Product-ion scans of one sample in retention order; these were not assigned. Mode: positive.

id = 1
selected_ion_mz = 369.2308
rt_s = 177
  70.066   60
  84.081   7
  86.096   13
  116.069   9
  127.085   37
  129.100   21
  155.079   51
  158.091   9
  159.089   8
  169.131   100
  170.135   10
  175.116   30
  185.161   7
  197.125   21
  226.151   10
  254.146   10
  257.156   14
  354.207   24

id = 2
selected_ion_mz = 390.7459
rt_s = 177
  70.066   41
  84.081   52
  120.080   16
  129.101   48
  130.048   37
  147.075   79
  169.131   23
  181.131   32
  183.146   47
  197.126   13
  197.162   25
  200.173   20
  211.141   25
  227.099   23
  244.125   100
  245.128   13
  323.239   21
  341.249   31

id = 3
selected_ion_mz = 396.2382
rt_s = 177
  70.066   43
  72.082   10
  84.044   12
  84.081   25
  86.097   87
  116.069   11
  127.085   10
  129.101   100
  131.116   33
  136.074   36
  155.080   15
  165.052   12
  181.094   13
  208.100   19
  226.151   38
  230.146   22
  279.130   35
  327.197   11

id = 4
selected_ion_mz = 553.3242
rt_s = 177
  70.066   6
  129.101   14
  147.075   19
  169.131   4
  183.146   16
  197.125   4
  211.141   27
  212.144   3
  226.115   4
  227.100   6
  244.125   100
  245.128   14
  310.207   4
  372.218   8
  426.228   3
  553.325   11

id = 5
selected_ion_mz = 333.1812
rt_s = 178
  70.066   28
  83.060   7
  84.044   22
  84.081   26
  86.096   36
  110.070   100
  120.079   20
  129.101   69
  166.059   12
  176.115   35
  181.058   13
  198.084   13
  209.088   9
  226.078   11
  226.115   17
  235.115   9
  244.124   8
  263.134   32

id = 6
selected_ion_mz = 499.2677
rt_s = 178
  70.066   16
  86.096   47
  110.070   47
  129.100   38
  131.116   34
  226.115   14
  235.115   15
  242.145   14
  244.125   19
  251.146   11
  263.134   100
  264.137   18
  382.180   16
  400.190   16
  434.217   11
  466.268   16
  467.257   11
  494.262   20

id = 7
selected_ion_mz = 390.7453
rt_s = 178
  70.066   58
  84.081   63
  86.096   16
  110.071   23
  120.079   27
  129.100   61
  130.048   46
  147.074   92
  169.131   30
  181.130   34
  183.146   58
  197.162   27
  200.173   23
  211.141   27
  227.099   24
  244.125   100
  323.238   25
  341.248   34

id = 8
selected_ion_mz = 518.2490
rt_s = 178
  70.066   14
  127.085   9
  136.074   7
  142.084   20
  157.095   10
  185.089   6
  187.105   100
  188.108   11
  217.079   8
  269.120   6
  303.149   7
  356.150   13
  359.692   7
  373.176   7
  411.204   35
  411.706   18
  453.200   9
  470.227   7

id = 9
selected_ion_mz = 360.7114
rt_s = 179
  70.066   28
  84.081   21
  86.096   10
  120.079   7
  129.101   100
  130.103   7
  136.074   26
  165.052   11
  183.146   7
  210.156   9
  212.135   8
  230.146   35
  254.146   12
  256.161   21
  270.176   8
  279.129   17
  311.202   13
  329.212   28

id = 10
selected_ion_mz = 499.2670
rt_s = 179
  70.066   16
  86.096   48
  110.070   47
  129.100   41
  131.116   33
  226.114   14
  235.115   16
  242.145   12
  244.124   23
  251.145   12
  263.134   100
  264.137   18
  382.180   15
  400.190   15
  434.217   11
  466.268   16
  467.256   11
  494.262   18

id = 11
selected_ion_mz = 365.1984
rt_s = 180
  70.066   82
  112.085   23
  127.085   100
  155.079   77
  157.106   12
  169.105   31
  169.131   25
  177.116   12
  185.099   19
  197.100   23
  197.124   17
  239.146   67
  240.152   20
  242.120   12
  256.172   19
  263.134   45
  320.154   20
  336.689   12

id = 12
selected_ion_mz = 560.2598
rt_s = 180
  70.066   6
  120.079   12
  141.100   24
  169.094   39
  170.097   4
  217.130   7
  245.109   100
  246.112   12
  298.149   4
  316.159   9
  392.174   10
  489.225   3
  560.260   14

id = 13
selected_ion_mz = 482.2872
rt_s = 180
  70.066   11
  86.096   4
  116.069   27
  129.100   4
  169.131   100
  170.134   11
  173.089   55
  174.093   5
  185.162   4
  197.125   79
  198.128   10
  286.171   17
  287.173   3
  310.207   16
  311.209   3
  367.227   9
  482.288   15

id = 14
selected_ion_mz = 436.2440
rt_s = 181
  84.080   20
  86.096   100
  129.100   99
  158.090   19
  175.116   82
  183.109   47
  200.136   34
  211.104   17
  216.093   27
  226.078   23
  228.130   29
  244.088   64
  271.171   26
  288.198   34
  302.144   50
  311.165   22
  358.128   22
  401.280   22

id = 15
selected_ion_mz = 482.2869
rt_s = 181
  70.066   13
  86.096   5
  116.069   30
  129.100   6
  144.100   6
  169.130   100
  170.133   12
  173.089   55
  174.092   4
  185.161   4
  197.125   76
  198.128   10
  286.171   16
  310.206   16
  311.209   3
  367.227   9
  482.288   14

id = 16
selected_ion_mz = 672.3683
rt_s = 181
  155.079   4
  183.146   5
  200.099   3
  201.083   3
  211.141   3
  218.109   5
  239.146   8
  247.070   2
  256.172   5
  296.166   3
  302.144   4
  339.196   5
  344.121   4
  428.242   10
  512.287   3
  556.277   2
  575.317   5
  672.369   100

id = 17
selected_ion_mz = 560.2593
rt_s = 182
  70.066   7
  120.079   14
  141.100   26
  169.094   40
  170.097   4
  217.129   7
  245.108   100
  246.112   12
  298.148   4
  316.159   9
  392.173   9
  529.314   4
  560.260   12

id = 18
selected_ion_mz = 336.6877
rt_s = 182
  70.066   53
  72.081   11
  112.085   14
  116.069   82
  120.079   15
  127.085   20
  155.079   15
  169.105   17
  185.100   29
  197.100   12
  239.145   100
  240.148   14
  242.120   43
  256.171   28
  283.182   30
  285.197   35
  296.165   11
  313.192   35

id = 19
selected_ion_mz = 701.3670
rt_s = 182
  185.161   62
  213.155   69
  216.093   25
  226.077   21
  228.129   25
  244.087   100
  246.140   35
  327.195   70
  357.169   28
  358.128   31
  359.112   49
  456.235   47
  472.194   36
  489.219   30
  570.275   22
  571.261   29
  684.342   24
  701.367   61

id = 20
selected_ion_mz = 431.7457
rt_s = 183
  70.066   23
  84.080   24
  86.096   20
  110.070   35
  115.084   14
  120.078   11
  129.100   100
  136.073   15
  169.094   9
  198.120   20
  226.114   70
  247.103   13
  248.155   15
  263.133   48
  264.130   20
  292.123   9
  375.206   10
  389.173   25

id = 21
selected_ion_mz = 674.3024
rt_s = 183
  70.066   9
  183.145   47
  200.099   30
  201.083   29
  211.140   27
  218.109   50
  219.075   18
  239.145   10
  247.069   24
  279.129   9
  287.129   15
  339.195   42
  344.120   31
  411.214   9
  428.241   67
  429.243   16
  457.201   8
  672.367   100

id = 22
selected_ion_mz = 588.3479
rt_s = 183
  70.066   20
  86.096   19
  147.073   23
  169.130   96
  185.161   68
  187.104   17
  197.124   45
  213.155   37
  226.113   42
  244.088   21
  244.124   100
  354.206   36
  382.693   24
  384.217   34
  425.242   46
  524.307   68
  525.311   20
  541.334   14

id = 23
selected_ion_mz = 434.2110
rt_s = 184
  70.066   33
  84.080   24
  110.069   100
  120.079   17
  129.100   91
  166.058   15
  176.114   25
  181.056   10
  207.145   9
  223.150   9
  226.113   22
  235.114   8
  251.144   12
  263.133   77
  264.135   14
  289.151   8
  337.142   11
  355.153   9

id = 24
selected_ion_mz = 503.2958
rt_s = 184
  70.066   13
  129.100   17
  130.047   12
  147.073   46
  180.109   5
  181.093   7
  208.103   14
  209.088   7
  227.097   12
  244.123   100
  245.126   14
  309.203   6
  336.195   9
  337.180   6
  408.251   11
  434.229   5
  435.260   7
  436.246   14

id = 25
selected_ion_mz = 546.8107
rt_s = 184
  70.065   9
  105.064   8
  129.100   8
  130.047   7
  147.073   35
  169.130   5
  181.057   4
  216.093   16
  226.150   30
  227.097   9
  244.123   100
  245.126   14
  325.215   10
  369.241   4
  422.266   4
  438.296   8
  535.347   4
  540.301   9

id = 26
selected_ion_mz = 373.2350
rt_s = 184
  70.065   25
  84.044   56
  84.080   20
  86.096   57
  101.069   14
  110.069   100
  120.079   19
  129.064   11
  129.100   73
  166.057   17
  176.114   26
  196.140   20
  197.124   66
  226.113   22
  235.114   13
  244.123   12
  251.144   13
  263.133   69

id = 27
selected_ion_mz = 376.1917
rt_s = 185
  70.065   26
  84.044   54
  84.080   20
  86.096   50
  101.069   12
  102.053   13
  110.069   100
  120.078   18
  129.099   74
  166.057   16
  176.114   26
  181.057   10
  197.124   46
  226.113   21
  235.113   12
  244.123   11
  251.144   12
  263.132   63

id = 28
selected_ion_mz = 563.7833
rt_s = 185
  70.065   11
  84.044   10
  86.095   18
  101.069   15
  102.053   11
  110.069   25
  129.099   24
  197.123   28
  215.134   71
  225.117   10
  244.123   11
  263.132   100
  264.136   17
  382.177   11
  400.187   14
  494.259   11
  554.779   13
  563.784   21

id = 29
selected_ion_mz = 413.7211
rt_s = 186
  70.065   46
  112.085   13
  116.068   100
  127.084   55
  132.078   20
  155.078   71
  169.105   9
  169.129   12
  197.099   10
  229.128   18
  239.144   17
  240.152   19
  254.145   12
  342.195   22
  368.195   9
  382.246   27
  393.214   9
  410.240   37

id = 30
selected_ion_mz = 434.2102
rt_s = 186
  70.065   34
  84.080   25
  86.095   8
  110.069   100
  120.078   21
  129.099   93
  130.102   8
  166.057   15
  176.114   26
  181.057   8
  226.113   19
  235.113   9
  244.123   9
  251.143   11
  263.132   86
  264.135   15
  337.141   10
  355.152   8

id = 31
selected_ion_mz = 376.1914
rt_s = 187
  70.065   25
  84.044   51
  84.080   23
  86.095   50
  101.069   11
  102.053   12
  110.069   100
  120.078   24
  129.099   71
  166.057   16
  176.114   25
  181.057   9
  197.123   41
  226.113   20
  235.113   11
  244.122   10
  251.143   11
  263.132   56

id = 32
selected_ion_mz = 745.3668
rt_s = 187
  120.078   8
  155.078   14
  183.145   17
  230.107   100
  231.110   13
  240.164   20
  268.158   10
  288.126   7
  341.209   14
  369.203   12
  403.186   9
  488.273   42
  489.276   12
  497.258   12
  498.258   15
  516.267   45
  517.271   14
  745.367   56

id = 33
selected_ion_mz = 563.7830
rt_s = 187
  70.065   12
  84.044   10
  86.095   21
  101.069   14
  102.053   12
  110.069   25
  129.099   36
  197.123   28
  215.133   72
  235.113   10
  244.123   12
  263.132   100
  264.135   17
  382.176   13
  400.187   15
  494.258   11
  554.777   12
  563.784   21

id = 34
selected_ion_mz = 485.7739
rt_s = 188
  84.043   16
  86.095   60
  102.053   22
  157.057   17
  175.114   27
  181.056   21
  183.108   17
  185.160   39
  199.066   36
  200.134   27
  209.050   16
  216.092   35
  226.076   62
  227.061   15
  228.128   16
  244.086   100
  245.179   16
  294.136   40

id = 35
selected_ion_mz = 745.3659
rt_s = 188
  120.078   9
  155.077   15
  183.144   17
  230.107   100
  231.109   13
  240.164   21
  268.158   10
  288.126   7
  341.208   13
  369.202   12
  403.186   9
  488.272   41
  489.275   11
  497.257   10
  498.257   13
  516.267   42
  517.269   12
  745.366   47

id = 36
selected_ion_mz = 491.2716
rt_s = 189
  84.043   14
  86.095   38
  102.053   17
  116.068   42
  136.072   100
  157.057   13
  181.056   18
  185.160   62
  199.066   28
  200.134   16
  209.050   13
  213.154   36
  216.092   23
  226.076   46
  244.086   59
  245.179   13
  279.126   43
  294.137   29

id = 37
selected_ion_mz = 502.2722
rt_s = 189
  84.044   26
  86.095   36
  102.053   46
  129.063   100
  129.099   14
  132.098   16
  147.073   64
  195.070   12
  197.123   16
  212.097   20
  223.066   13
  230.108   14
  240.091   73
  241.077   24
  245.179   27
  258.102   83
  259.104   11
  308.152   10

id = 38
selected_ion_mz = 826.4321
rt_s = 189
  155.078   2
  201.119   3
  213.118   4
  228.129   4
  229.112   5
  230.108   2
  244.086   6
  342.195   3
  357.167   4
  359.110   2
  410.240   4
  456.233   2
  472.190   2
  488.259   2
  489.219   2
  585.273   4
  729.384   2
  826.432   100

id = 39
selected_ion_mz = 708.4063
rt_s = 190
  169.129   7
  197.123   17
  199.102   14
  213.117   87
  214.120   10
  296.188   19
  298.167   62
  299.170   10
  312.182   9
  369.238   18
  395.253   10
  397.232   100
  398.235   23
  468.303   18
  478.287   13
  496.297   98
  497.301   27
  708.407   21

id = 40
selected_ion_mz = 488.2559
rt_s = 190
  84.043   22
  86.095   56
  102.053   25
  116.068   15
  136.072   27
  157.057   19
  181.055   25
  183.107   19
  185.160   33
  199.065   44
  200.133   28
  209.050   19
  216.091   37
  226.075   73
  227.060   15
  244.085   100
  245.178   20
  294.136   46

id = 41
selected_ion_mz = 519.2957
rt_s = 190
  70.065   27
  84.079   26
  86.095   24
  115.084   11
  129.099   43
  133.058   11
  136.072   15
  198.118   13
  213.081   26
  215.133   13
  226.112   38
  230.107   100
  231.109   10
  243.127   17
  244.158   22
  257.189   9
  339.192   12
  468.231   16

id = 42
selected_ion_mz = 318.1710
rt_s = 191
  86.095   21
  118.064   3
  130.061   5
  132.077   7
  144.076   8
  146.056   30
  147.059   3
  159.087   13
  170.056   4
  188.065   100
  189.068   13
  205.091   10

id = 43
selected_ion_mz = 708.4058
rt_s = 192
  169.129   7
  197.123   16
  199.102   14
  213.117   86
  214.119   9
  296.188   18
  298.167   57
  299.170   9
  312.182   10
  369.238   16
  395.253   10
  397.232   95
  398.235   21
  468.303   17
  478.287   13
  496.297   100
  497.300   27
  708.406   22

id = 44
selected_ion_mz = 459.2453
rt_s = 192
  70.065   19
  98.058   7
  126.052   10
  169.129   37
  170.132   4
  195.107   5
  197.122   24
  263.131   100
  264.134   17
  360.180   82
  361.183   20
  459.245   3

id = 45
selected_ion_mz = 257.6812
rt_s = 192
  70.064   26
  86.095   100
  87.098   7
  95.059   10
  112.084   31
  115.083   18
  116.067   15
  156.109   12
  158.088   20
  175.114   74
  185.099   18
  194.112   8
  211.137   8
  212.123   7
  225.162   9
  228.164   11
  229.149   16
  253.159   40

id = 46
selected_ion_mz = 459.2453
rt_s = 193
  70.065   23
  72.081   4
  98.058   8
  126.052   10
  169.129   33
  170.132   4
  195.107   5
  197.123   21
  263.131   100
  264.134   17
  360.180   73
  361.183   17

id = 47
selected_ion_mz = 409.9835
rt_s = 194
  70.065   28
  84.044   7
  84.079   30
  86.095   14
  110.068   13
  116.068   40
  120.078   18
  125.068   14
  127.083   15
  129.099   100
  159.088   20
  217.128   8
  226.149   15
  230.144   8
  256.137   27
  263.130   9
  272.169   7
  284.129   32

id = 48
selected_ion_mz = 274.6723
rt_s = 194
  70.065   28
  86.095   100
  95.058   9
  112.084   35
  115.083   21
  116.067   13
  120.077   33
  156.109   16
  158.088   25
  175.113   85
  185.098   23
  194.111   9
  211.137   10
  246.104   9
  253.158   52
  262.146   10
  263.131   18
  271.168   11

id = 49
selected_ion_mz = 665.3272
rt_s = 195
  136.072   73
  209.085   16
  226.111   25
  229.147   29
  240.090   48
  242.142   44
  243.126   63
  249.152   100
  250.155   16
  258.100   32
  260.152   40
  277.145   69
  354.154   19
  371.180   23
  372.166   19
  389.190   21
  406.185   34
  665.327   20

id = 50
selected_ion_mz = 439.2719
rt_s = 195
  70.065   17
  86.095   10
  98.058   7
  116.068   5
  126.051   9
  183.143   24
  195.107   5
  211.137   20
  229.147   100
  230.150   14
  326.196   86
  327.199   16

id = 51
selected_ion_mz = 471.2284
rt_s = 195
  72.080   45
  84.043   17
  86.095   28
  102.052   12
  120.077   83
  129.098   18
  132.098   31
  166.081   26
  167.077   31
  183.107   11
  192.096   100
  195.070   34
  213.080   42
  231.162   36
  238.099   57
  241.074   52
  312.145   13
  340.138   11

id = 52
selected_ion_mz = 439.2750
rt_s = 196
  70.065   20
  86.095   11
  98.058   8
  126.051   10
  183.143   23
  195.106   4
  211.137   16
  229.147   100
  230.150   13
  326.196   77
  327.199   15

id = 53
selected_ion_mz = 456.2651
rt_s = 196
  70.065   16
  86.095   12
  98.058   6
  116.067   12
  126.051   8
  141.098   9
  155.113   15
  169.128   24
  183.107   13
  197.122   16
  200.133   100
  201.135   11
  228.126   29
  229.145   10
  263.130   80
  264.133   8
  360.179   59
  361.182   7

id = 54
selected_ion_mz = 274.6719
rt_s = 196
  70.065   25
  86.095   100
  87.098   8
  112.084   28
  115.084   18
  116.068   13
  120.077   29
  130.094   9
  143.077   7
  156.109   11
  158.087   16
  175.113   69
  185.097   17
  194.112   9
  211.137   8
  253.156   38
  263.129   10
  271.169   8

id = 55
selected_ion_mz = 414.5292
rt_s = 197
  70.065   39
  84.043   44
  84.079   30
  86.095   57
  88.037   25
  102.052   31
  110.068   96
  120.077   51
  129.099   100
  136.036   21
  139.046   26
  176.112   26
  181.055   38
  197.122   24
  199.064   21
  217.075   42
  226.110   19
  263.130   90

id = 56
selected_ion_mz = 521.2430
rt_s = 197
  70.065   30
  110.068   61
  120.077   35
  136.071   100
  155.077   41
  183.143   20
  217.126   68
  233.120   38
  245.120   24
  252.125   16
  261.115   31
  270.110   81
  317.658   19
  337.211   32
  365.206   17
  474.266   13
  480.240   15
  502.260   19

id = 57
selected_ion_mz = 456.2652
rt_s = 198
  70.065   22
  86.095   6
  98.058   7
  116.067   5
  126.051   9
  155.113   6
  159.087   4
  169.128   31
  183.106   5
  195.106   5
  197.122   21
  200.133   40
  201.135   4
  228.126   11
  263.130   100
  264.133   9
  360.179   77
  361.182   9

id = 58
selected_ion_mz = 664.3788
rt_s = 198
  129.098   39
  181.091   12
  209.085   17
  226.110   8
  229.147   13
  337.175   23
  341.242   6
  408.246   40
  409.249   9
  418.230   17
  436.240   79
  437.242   20
  450.255   19
  521.326   28
  522.328   9
  549.320   100
  550.322   32
  664.379   53

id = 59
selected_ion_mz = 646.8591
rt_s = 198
  70.065   5
  129.099   4
  130.046   3
  147.072   23
  173.123   9
  201.117   7
  226.147   14
  227.094   6
  244.121   100
  245.124   14
  438.292   4
  634.407   7

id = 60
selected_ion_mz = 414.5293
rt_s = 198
  70.065   44
  84.044   32
  84.080   29
  86.094   47
  110.069   50
  116.068   25
  120.077   77
  129.099   100
  139.047   14
  181.053   16
  197.122   17
  199.101   16
  202.100   22
  217.075   23
  217.127   21
  226.111   14
  227.096   21
  263.130   49

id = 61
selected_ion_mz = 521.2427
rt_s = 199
  70.065   35
  110.068   65
  120.077   35
  129.098   12
  136.071   100
  155.077   40
  156.073   13
  183.143   21
  217.126   62
  233.119   29
  245.120   17
  252.125   13
  261.114   28
  270.110   73
  317.659   15
  337.212   30
  365.205   14
  502.257   15

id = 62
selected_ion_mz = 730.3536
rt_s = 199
  86.095   8
  131.114   9
  150.054   4
  199.101   14
  225.115   5
  227.095   66
  228.098   8
  242.141   22
  243.130   3
  263.133   18
  312.181   4
  340.175   42
  341.177   9
  468.229   6
  489.220   100
  490.223   25
  491.220   8
  581.308   8

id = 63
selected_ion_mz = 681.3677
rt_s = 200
  198.081   4
  225.090   5
  226.075   5
  229.147   27
  230.149   4
  243.100   23
  244.104   3
  311.161   3
  326.196   100
  327.199   20
  328.196   3
  338.170   5
  356.180   10
  439.275   3
  681.370   5

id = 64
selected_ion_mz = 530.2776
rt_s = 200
  70.065   15
  116.067   16
  120.077   12
  129.099   6
  143.114   8
  169.092   11
  171.107   11
  217.126   100
  218.129   15
  245.120   61
  246.123   11
  263.130   33
  264.132   5
  268.156   13
  316.155   6
  360.179   30
  361.182   7
  431.215   6

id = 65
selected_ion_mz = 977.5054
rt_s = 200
  169.128   1
  175.113   1
  354.201   1
  411.221   2
  437.190   1
  524.298   1
  737.440   1
  738.442   1
  753.389   1
  977.505   100

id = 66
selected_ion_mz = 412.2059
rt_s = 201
  70.065   13
  84.079   8
  103.052   6
  120.077   100
  121.080   9
  129.098   16
  130.083   11
  147.108   13
  186.117   6
  199.101   29
  201.116   16
  204.127   33
  227.095   36
  228.098   5
  229.110   5
  326.159   10
  338.675   7
  351.190   20

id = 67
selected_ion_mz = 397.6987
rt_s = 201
  70.065   14
  103.052   5
  116.067   4
  120.077   100
  121.080   9
  158.088   9
  175.113   24
  183.106   5
  190.091   8
  199.101   19
  201.116   15
  219.141   5
  227.095   19
  229.110   5
  305.149   18
  322.176   8
  324.167   8
  326.159   4

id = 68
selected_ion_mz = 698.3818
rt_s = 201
  101.068   10
  183.143   15
  211.137   15
  226.110   32
  258.099   11
  339.190   18
  355.148   46
  356.151   8
  440.234   8
  454.212   27
  468.228   47
  469.231   12
  539.298   14
  567.293   39
  568.292   13
  585.303   33
  586.307   11
  698.382   100

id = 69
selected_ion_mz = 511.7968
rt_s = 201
  70.065   26
  115.083   12
  129.098   25
  147.108   27
  169.128   14
  197.121   19
  198.118   19
  226.111   57
  226.147   22
  243.126   21
  244.157   100
  245.160   15
  263.129   12
  339.190   25
  371.179   21
  462.266   38
  462.767   24
  468.228   41

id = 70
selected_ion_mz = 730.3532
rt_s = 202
  86.094   6
  131.114   9
  142.118   10
  199.101   16
  217.125   6
  227.094   63
  228.096   10
  241.146   10
  242.141   20
  245.106   36
  263.132   24
  340.175   36
  341.175   6
  468.229   6
  489.219   100
  490.221   25
  491.219   7
  686.364   12

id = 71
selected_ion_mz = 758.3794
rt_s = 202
  169.091   7
  171.143   5
  199.137   11
  217.126   14
  245.105   100
  246.108   12
  270.171   9
  296.149   5
  316.154   8
  367.220   7
  392.167   9
  486.289   6
  489.216   45
  490.219   12
  514.283   10
  560.250   16
  561.253   5
  758.379   21

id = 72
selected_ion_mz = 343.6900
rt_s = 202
  70.065   62
  112.084   35
  120.077   12
  127.082   19
  140.077   8
  142.093   7
  154.092   10
  155.076   25
  157.103   16
  169.102   52
  186.128   36
  197.096   31
  214.122   100
  215.124   10
  217.126   17
  229.146   31
  274.145   5
  311.171   15

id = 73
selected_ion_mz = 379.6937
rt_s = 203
  70.065   54
  72.080   27
  120.077   46
  141.098   37
  148.056   8
  169.091   42
  171.143   80
  172.146   8
  174.122   9
  199.137   73
  217.126   56
  218.129   9
  227.095   9
  245.105   100
  246.108   11
  252.161   14
  270.171   20
  296.149   9

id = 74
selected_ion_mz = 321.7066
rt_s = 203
  70.064   15
  83.058   30
  84.043   43
  86.095   89
  112.084   21
  115.082   12
  152.103   16
  175.113   49
  185.097   14
  196.137   48
  197.121   28
  199.173   15
  229.146   18
  253.157   34
  256.162   11
  271.166   47
  288.192   100
  289.193   14

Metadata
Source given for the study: food metagenome
MS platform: maXis
Preparation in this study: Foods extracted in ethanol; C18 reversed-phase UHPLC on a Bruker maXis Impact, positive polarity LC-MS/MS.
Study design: Untargeted LC-MS/MS metabolomics of simple and complex foods extracted in ethanol, part of a global food survey (plate 1). Samples were run at different dilutions alongside solvent blanks and standard mixes.
Extract: ethanol
Material: food
Method: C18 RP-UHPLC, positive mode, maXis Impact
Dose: 1x dilution
Dataset: FOOD Project - Plate 1
Keywords: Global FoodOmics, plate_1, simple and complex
